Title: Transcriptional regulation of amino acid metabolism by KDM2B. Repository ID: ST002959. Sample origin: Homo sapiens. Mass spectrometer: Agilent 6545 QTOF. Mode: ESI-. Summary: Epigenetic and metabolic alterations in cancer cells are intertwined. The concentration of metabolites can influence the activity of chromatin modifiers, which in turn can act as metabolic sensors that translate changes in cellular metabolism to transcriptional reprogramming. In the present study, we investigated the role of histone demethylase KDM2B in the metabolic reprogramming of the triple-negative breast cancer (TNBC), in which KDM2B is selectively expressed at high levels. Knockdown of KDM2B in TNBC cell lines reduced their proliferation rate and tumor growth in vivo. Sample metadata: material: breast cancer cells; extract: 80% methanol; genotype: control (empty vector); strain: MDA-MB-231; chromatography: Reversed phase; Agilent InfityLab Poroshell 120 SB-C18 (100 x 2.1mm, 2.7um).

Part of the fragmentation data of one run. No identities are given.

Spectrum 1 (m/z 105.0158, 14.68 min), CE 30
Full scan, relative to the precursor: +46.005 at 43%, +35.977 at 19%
strong (>30%): 51.1827 71.0293 71.7070 93.6488 103.3437

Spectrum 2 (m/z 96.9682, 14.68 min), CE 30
strong (>30%): 78.9574

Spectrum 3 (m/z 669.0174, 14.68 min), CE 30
strong (>30%): 444.9915 464.9790 484.9794 504.9838 524.9963 545.0043
medium (5-30%): 454.9956 476.5456 552.9834 608.9954

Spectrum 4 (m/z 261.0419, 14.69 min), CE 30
strong (>30%): 130.0166 131.0122
medium (5-30%): 129.0198 217.0357 218.0308 243.0305 244.0287 261.0431

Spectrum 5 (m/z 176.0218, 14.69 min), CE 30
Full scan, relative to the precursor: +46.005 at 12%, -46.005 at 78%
strong (>30%): 146.9608
medium (5-30%): 92.9946 113.0007 118.9648 130.0166 131.0137 147.9630 160.9758 176.0206
weak (<5%): 154.9915

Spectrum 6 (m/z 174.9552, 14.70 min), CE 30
strong (>30%): 146.9608
medium (5-30%): 118.9647 154.9909 160.9760 174.9553

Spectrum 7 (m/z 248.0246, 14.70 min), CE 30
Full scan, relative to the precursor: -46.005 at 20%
strong (>30%): 174.0240 175.0190 202.0194 203.0146 218.0307 219.0266
medium (5-30%): 102.0036 103.0007 130.0166 131.0117 173.0268 201.0205 217.0332 220.0295 221.0266 226.9950 228.9901 231.0515

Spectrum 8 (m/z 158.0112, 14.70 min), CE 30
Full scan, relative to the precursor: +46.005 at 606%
strong (>30%): 130.0165 131.0122
medium (5-30%): 102.9879 114.9875 129.0198 158.0107

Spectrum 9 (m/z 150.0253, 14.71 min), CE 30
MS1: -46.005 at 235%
strong (>30%): 104.0195 105.0159 130.0167 131.0122
medium (5-30%): 150.0226
weak (<5%): 78.9987 129.0198

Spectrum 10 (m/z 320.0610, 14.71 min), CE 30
strong (>30%): 130.0152 131.0123 174.0240 175.0190 188.0387 189.0360 288.0338 302.0492 303.0487
medium (5-30%): 204.9881 214.9942 216.9904 254.9864 276.0549 278.9886 287.0395 298.9917 301.0521

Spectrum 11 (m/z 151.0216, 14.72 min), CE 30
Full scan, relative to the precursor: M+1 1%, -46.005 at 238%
strong (>30%): 105.0157 131.0120
medium (5-30%): 104.0196 130.0152
weak (<5%): 151.0193

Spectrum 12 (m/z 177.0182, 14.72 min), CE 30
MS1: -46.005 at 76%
strong (>30%): 92.9946 113.0008 131.0139 132.0121 177.0172
medium (5-30%): 62.9878 78.9574 114.9827 130.0166

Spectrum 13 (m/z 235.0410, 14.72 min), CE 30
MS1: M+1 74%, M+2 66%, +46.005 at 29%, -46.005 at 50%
strong (>30%): 102.9998 188.0397 189.0359 214.9942 217.0327 218.0309
medium (5-30%): 89.0034 102.0036 104.0196 105.0158 131.0123 150.9999 158.0108 159.0064 170.9857 174.0243 194.9862 235.0434

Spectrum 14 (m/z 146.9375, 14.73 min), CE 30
strong (>30%): 56.4716 71.4685 91.7351 101.7753 102.9472

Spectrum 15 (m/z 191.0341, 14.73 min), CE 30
strong (>30%): 102.9472
medium (5-30%): 58.9932 103.9190 130.0165 146.9372
weak (<5%): 87.9238 105.0159 170.9877

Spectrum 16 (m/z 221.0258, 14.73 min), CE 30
strong (>30%): 174.0242 175.0192
medium (5-30%): 89.0043 130.0152 131.0121 145.0285 154.9915 176.0170 191.0128 221.0297
weak (<5%): 113.0008

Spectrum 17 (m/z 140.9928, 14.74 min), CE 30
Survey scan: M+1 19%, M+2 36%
strong (>30%): 50.6729 59.6995 64.0310 66.0735 70.3584 95.3531 97.7162
medium (5-30%): 67.1580 97.1761

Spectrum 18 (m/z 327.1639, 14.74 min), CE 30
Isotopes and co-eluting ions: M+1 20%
strong (>30%): 327.1664
weak (<5%): 50.0471 53.9036 59.0120 199.0063 210.9789 215.9482 225.1508 242.9876 266.9879 286.9934 306.9796 309.2057

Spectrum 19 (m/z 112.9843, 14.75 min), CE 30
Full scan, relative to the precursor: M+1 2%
strong (>30%): 68.9943
medium (5-30%): 70.4682

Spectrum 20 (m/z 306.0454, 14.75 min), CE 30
strong (>30%): 174.0244 175.0194 288.0338
medium (5-30%): 130.0152 131.0123 173.0274 218.0310 244.0291 245.0230 261.0436 262.0389 263.0356 266.9880 287.0396 289.0330
weak (<5%): 243.0307

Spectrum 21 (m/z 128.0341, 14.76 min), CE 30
strong (>30%): 68.0906 103.9482 125.8424 128.0344

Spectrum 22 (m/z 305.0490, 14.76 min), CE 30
strong (>30%): 173.0267 174.0241 175.0192 287.0392 288.0340
medium (5-30%): 130.0166 131.0125 243.0309 244.0289 244.9830 261.0435 262.0386 264.9865 286.0408
weak (<5%): 129.0198 144.0314 145.0284

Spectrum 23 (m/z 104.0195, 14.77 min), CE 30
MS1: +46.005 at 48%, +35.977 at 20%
strong (>30%): 50.4145 53.4456 55.4066 56.9134 71.5316 84.6870

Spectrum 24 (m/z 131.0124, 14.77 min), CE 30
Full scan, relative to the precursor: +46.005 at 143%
strong (>30%): 50.0623 72.9798 76.9886 81.9725 131.0123

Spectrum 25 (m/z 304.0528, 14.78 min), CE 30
strong (>30%): 173.0268 174.0242 286.0410 287.0393
medium (5-30%): 129.0198 130.0151 131.0123 144.0314 145.0284 172.0296 175.0193 216.9904 220.9830 243.0308 244.9866 260.0464 261.0430 264.9923

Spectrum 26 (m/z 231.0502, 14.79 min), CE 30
strong (>30%): 231.0515
medium (5-30%): 86.0085 87.0050
weak (<5%): 99.9243 100.0248 101.0209 115.9193 116.9273 134.8793 144.9225 182.9855 187.9416 190.9915 199.0223 200.0221 207.7692 210.9992 214.0346

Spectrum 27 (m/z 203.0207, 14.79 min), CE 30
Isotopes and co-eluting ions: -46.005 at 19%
strong (>30%): 157.0152 158.0108
medium (5-30%): 129.0198 130.0166

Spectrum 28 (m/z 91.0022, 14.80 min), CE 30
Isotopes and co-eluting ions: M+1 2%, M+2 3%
strong (>30%): 66.1388 72.3733 72.6316 84.0081

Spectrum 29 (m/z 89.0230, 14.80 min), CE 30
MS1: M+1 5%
strong (>30%): 89.0233
medium (5-30%): 72.3488

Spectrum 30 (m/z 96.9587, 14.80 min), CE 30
strong (>30%): 78.9574 96.9584
weak (<5%): 79.9563

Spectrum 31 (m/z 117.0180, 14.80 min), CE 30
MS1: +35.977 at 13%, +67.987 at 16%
strong (>30%): 70.6290 73.0278 97.7171
medium (5-30%): 66.7015 69.3582 85.4281

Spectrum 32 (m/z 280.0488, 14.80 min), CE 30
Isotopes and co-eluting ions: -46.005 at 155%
strong (>30%): 130.0167 131.0122 148.0262 149.0237 218.0311 219.0260
medium (5-30%): 96.9593 145.0268 147.0319 176.0539 177.0150 217.0329 233.0431 233.1544 238.9923 240.9882 260.9996 262.0386

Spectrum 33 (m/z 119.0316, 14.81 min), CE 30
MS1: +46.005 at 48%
strong (>30%): 65.9535 75.7123 76.8006

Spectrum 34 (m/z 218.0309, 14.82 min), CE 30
strong (>30%): 218.0310
medium (5-30%): 87.0052 172.0275 173.0245
weak (<5%): 86.0086 144.0314 145.0284 171.0302 199.0250 200.0196 201.0159

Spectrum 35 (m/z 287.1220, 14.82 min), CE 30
strong (>30%): 287.1226
medium (5-30%): 59.0126 266.9859
weak (<5%): 50.9798 143.0348 144.0314 144.9341 163.0175 165.1788 182.9879 202.9929 226.9918 246.9993 269.2113 278.1375 285.2079

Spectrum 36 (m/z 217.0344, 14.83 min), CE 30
strong (>30%): 217.0329
medium (5-30%): 86.0084 172.0274
weak (<5%): 87.0052 108.9962 116.8734 130.0152 143.0348 144.0314 153.0156 171.0310 174.0243 199.0223 200.0193

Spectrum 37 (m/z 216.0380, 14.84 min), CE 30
strong (>30%): 216.0385
medium (5-30%): 86.0085 87.0051 171.0305
weak (<5%): 51.9896 85.0125 130.0166 133.0090 143.0348 152.9959 169.1597 194.9862 197.0032 198.0274 199.0223

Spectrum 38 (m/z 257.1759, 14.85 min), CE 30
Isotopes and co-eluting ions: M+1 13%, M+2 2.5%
strong (>30%): 239.1640 257.1748
medium (5-30%): 195.1748 216.9900 240.1665

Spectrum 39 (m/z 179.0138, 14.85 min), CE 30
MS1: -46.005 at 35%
strong (>30%): 132.0119 133.0074
medium (5-30%): 72.9810 102.9997 150.9524 158.9874 179.0109
weak (<5%): 130.9924

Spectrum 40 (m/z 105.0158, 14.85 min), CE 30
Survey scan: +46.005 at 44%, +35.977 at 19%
strong (>30%): 50.3372 50.6725 54.1810 56.4439 61.0612 71.7081

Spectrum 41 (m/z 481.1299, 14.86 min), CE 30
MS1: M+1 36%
strong (>30%): 437.1373
medium (5-30%): 438.1445

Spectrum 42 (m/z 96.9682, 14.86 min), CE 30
strong (>30%): 78.9574
medium (5-30%): 79.9556

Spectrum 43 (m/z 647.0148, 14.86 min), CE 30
strong (>30%): 402.9973 412.9940 423.0039 434.9866 437.0072 443.0126 463.0169 471.9805 483.0247 502.9858 507.0111 522.9827 526.9988 546.9888 566.9966 587.0015
medium (5-30%): 414.9834 543.0065

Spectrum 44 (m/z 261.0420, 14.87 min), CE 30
strong (>30%): 130.0166 131.0122
medium (5-30%): 129.0198 217.0357 218.0307 243.0306 244.0289 261.0432

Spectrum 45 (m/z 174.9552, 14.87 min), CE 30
strong (>30%): 146.9607
medium (5-30%): 118.9645 154.9911 160.9759 174.9556

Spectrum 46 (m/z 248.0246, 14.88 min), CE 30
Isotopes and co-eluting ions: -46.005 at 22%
strong (>30%): 174.0243 175.0193 202.0198 203.0145 218.0307 219.0262
medium (5-30%): 102.9997 130.0152 131.0123 173.0269 184.0016 201.0220 217.0357 220.0292 221.0266 226.9918 228.9901 231.0515

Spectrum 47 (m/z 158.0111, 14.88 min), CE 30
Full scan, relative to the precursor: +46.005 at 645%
strong (>30%): 130.0167 131.0123
medium (5-30%): 102.9878 114.9873 129.0201 158.0108
weak (<5%): 97.0644

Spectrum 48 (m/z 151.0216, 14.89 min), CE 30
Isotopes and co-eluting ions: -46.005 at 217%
strong (>30%): 105.0157 131.0119
medium (5-30%): 104.0196 130.0166

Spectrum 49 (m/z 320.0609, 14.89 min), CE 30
strong (>30%): 131.0123 174.0220 175.0196 188.0393 189.0364 288.0338 301.0570 302.0503 303.0487
medium (5-30%): 130.0152 145.0284 194.9862 214.9942 254.9864 258.0414 276.0549 278.9886 287.0395

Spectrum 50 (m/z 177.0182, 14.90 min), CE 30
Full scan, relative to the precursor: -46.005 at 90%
strong (>30%): 92.9947 113.0007 131.0136 132.0117 177.0174
medium (5-30%): 70.9777 87.0113 94.9578 130.0152

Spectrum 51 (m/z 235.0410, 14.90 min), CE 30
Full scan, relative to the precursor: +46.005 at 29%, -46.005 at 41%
strong (>30%): 102.9997 189.0359 217.0327 218.0308
medium (5-30%): 87.0051 89.0034 102.0036 104.0196 105.0158 131.0123 159.0084 173.0269 174.0243 175.0193 188.0396 191.0140 194.9862 214.9945

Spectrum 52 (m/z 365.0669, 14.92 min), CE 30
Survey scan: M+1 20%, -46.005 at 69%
strong (>30%): 277.0890 365.0659
medium (5-30%): 278.0894 321.0783

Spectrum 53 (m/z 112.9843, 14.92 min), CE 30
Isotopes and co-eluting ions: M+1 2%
strong (>30%): 68.9943
medium (5-30%): 71.4685 112.9848

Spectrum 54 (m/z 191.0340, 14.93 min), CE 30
strong (>30%): 102.9472 146.9372
medium (5-30%): 58.9931 87.9237 103.9190 130.0166
weak (<5%): 170.9874

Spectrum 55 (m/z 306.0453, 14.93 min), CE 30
strong (>30%): 174.0240 175.0191 288.0336
medium (5-30%): 130.0164 131.0120 173.0266 218.0310 244.0288 245.0230 262.0383 263.0352 266.9859 287.0392 289.0330
weak (<5%): 243.0307 261.0436 306.0481

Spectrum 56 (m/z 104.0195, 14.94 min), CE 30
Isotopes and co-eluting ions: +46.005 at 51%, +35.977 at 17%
strong (>30%): 70.4733
medium (5-30%): 66.2389 87.8284 88.6057 91.1653

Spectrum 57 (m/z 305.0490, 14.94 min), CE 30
strong (>30%): 173.0268 174.0241 175.0190 287.0391 288.0337
medium (5-30%): 130.0165 131.0123 145.0284 243.0307 244.0291 244.9838 261.0439 262.0381 264.9923 286.0403
weak (<5%): 181.0084 220.9830

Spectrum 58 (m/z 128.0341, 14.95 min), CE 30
strong (>30%): 71.3609 76.3892 103.5322 114.0009 128.0344

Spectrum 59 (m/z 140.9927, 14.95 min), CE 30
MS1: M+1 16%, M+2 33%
strong (>30%): 77.9092 83.5260 92.1734 94.0974 108.4243

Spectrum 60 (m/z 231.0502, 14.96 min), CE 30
strong (>30%): 231.0515
medium (5-30%): 86.0085 87.0049
weak (<5%): 99.9243 100.0248 101.0209 102.0036 115.9193 116.9273 143.9510 171.0048 175.9409 182.9855 190.9940 200.0194 210.9992 214.0346 218.9223

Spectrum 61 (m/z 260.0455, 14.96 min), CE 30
strong (>30%): 129.0198 130.0167
medium (5-30%): 128.0233 131.0123 216.0383 217.0329 218.0308 242.0347 243.0306 260.0465

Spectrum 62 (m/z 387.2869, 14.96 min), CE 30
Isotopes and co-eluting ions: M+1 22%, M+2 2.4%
strong (>30%): 102.0544
medium (5-30%): 75.0074 103.0573 222.9970 243.0056 263.0109 282.9824 283.2761 306.9796 326.9869 346.9901 366.9790
weak (<5%): 254.9864 278.9886

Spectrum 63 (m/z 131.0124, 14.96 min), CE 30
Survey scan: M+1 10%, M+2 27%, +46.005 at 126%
strong (>30%): 58.0115 60.0449 72.9786 115.0015 123.8760 131.0123

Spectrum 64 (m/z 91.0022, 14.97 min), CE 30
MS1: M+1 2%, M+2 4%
strong (>30%): 53.1169 64.6620 69.6495 71.3123

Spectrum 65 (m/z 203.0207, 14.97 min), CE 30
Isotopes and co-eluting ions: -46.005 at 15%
strong (>30%): 157.0152 158.0108
medium (5-30%): 129.0198 130.0166

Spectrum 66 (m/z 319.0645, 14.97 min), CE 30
strong (>30%): 173.0269 174.0238 175.0187 188.0392 278.9886 298.9917 301.0565 302.0499
medium (5-30%): 130.0166 131.0123 189.0363 194.9862 214.9942 258.9995 275.0573 287.0395 288.0338 300.0587

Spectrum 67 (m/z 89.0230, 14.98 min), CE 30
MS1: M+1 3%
strong (>30%): 89.0232
medium (5-30%): 50.7362 59.7485 71.6903 75.4611

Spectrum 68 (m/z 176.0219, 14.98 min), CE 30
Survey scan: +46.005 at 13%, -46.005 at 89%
strong (>30%): 146.9609
medium (5-30%): 92.9948 113.0006 118.9647 130.0166 131.0137 147.9630 154.9915 160.9758 176.0206
weak (<5%): 115.0190

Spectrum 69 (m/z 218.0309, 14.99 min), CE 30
strong (>30%): 218.0310
medium (5-30%): 87.0051 172.0274 173.0224
weak (<5%): 86.0085 144.0314 145.0285 171.0302 178.9904 199.0223 200.0193 201.0159

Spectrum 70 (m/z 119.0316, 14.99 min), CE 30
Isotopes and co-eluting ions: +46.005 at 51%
strong (>30%): 56.0828 61.0675 80.0840 113.9236

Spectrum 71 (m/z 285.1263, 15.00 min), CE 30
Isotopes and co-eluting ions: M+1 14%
strong (>30%): 78.9574 285.1256
medium (5-30%): 59.0125 173.0012 264.9886
weak (<5%): 93.0330 181.0061 214.1237 216.9904 224.9971 244.9830

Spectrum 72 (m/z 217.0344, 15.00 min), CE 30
strong (>30%): 217.0329
medium (5-30%): 86.0085 87.0051 172.0275
weak (<5%): 71.0066 85.0125 130.0152 133.0105 143.0348 144.0313 152.9959 171.0303 197.0032 199.0223 200.0199

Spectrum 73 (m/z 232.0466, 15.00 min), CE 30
strong (>30%): 232.0474
medium (5-30%): 87.0051
weak (<5%): 86.0086 99.9243 101.0209 102.0038 102.9997 115.9191 116.9273 144.9225 166.9917 187.0430 200.0194 210.9992 212.9959 214.0376 215.0301 218.0310

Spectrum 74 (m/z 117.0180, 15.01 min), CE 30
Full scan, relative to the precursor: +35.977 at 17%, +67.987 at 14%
strong (>30%): 58.6031 73.0283
